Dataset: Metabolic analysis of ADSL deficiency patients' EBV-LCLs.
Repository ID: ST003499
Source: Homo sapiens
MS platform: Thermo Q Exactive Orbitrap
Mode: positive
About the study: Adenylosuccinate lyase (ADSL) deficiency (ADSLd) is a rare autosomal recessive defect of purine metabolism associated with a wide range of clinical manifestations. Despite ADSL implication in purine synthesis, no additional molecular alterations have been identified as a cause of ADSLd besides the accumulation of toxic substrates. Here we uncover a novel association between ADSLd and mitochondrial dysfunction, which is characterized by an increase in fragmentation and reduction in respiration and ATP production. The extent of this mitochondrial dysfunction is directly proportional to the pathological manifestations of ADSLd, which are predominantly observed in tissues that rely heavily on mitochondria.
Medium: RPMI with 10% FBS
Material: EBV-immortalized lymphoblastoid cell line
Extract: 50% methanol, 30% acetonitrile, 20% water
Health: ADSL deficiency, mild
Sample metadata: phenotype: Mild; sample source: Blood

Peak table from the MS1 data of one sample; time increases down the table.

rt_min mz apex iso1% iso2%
6.13 365.272 2.3e5 - -
6.13 126.176 2.2e5 - -
6.13 126.127 1.9e5 - -
6.13 231.143 1.2e5 - -
6.13 298.097 1.1e5 - -
6.13 126.118 1.1e5 - -
6.16 126.151 3.9e5 - -
6.16 194.118 3.7e5 - -
6.16 126.125 2.1e5 - -
6.16 126.146 1.3e5 - -
6.16 106.086 1.3e5 - -
6.16 226.068 1.3e5 - -
6.16 212.128 1.2e5 - -
6.16 227.139 1.2e5 - -
6.16 280.165 9.9e4 - -
6.18 98.984 3.2e5 - -
6.18 126.098 2.9e5 - -
6.18 212.087 2.7e5 - -
6.18 224.128 2.6e5 - -
6.18 193.134 2.1e5 - -
6.18 228.059 1.4e5 - -
6.18 780.632 1.2e5 - -
6.18 314.160 1.2e5 - -
6.18 244.129 1.1e5 - -
6.18 126.091 1.1e5 - -
6.18 123.040 1.1e5 - -
6.18 268.154 1.0e5 - -
6.18 273.134 9.7e4 - -
6.18 74.060 9.3e4 - -
6.18 168.066 8.7e4 - -
6.18 132.065 8.7e4 - -
6.18 122.071 8.1e4 - -
6.20 70.065 7.4e5 - -
6.20 257.186 1.6e5 - -
6.20 149.117 1.1e5 - -
6.20 244.118 1.1e5 - -
6.20 220.182 8.4e4 - -
6.22 220.118 8.5e4 - -
6.24 240.171 1.4e5 - -
6.24 208.119 9.6e4 - -
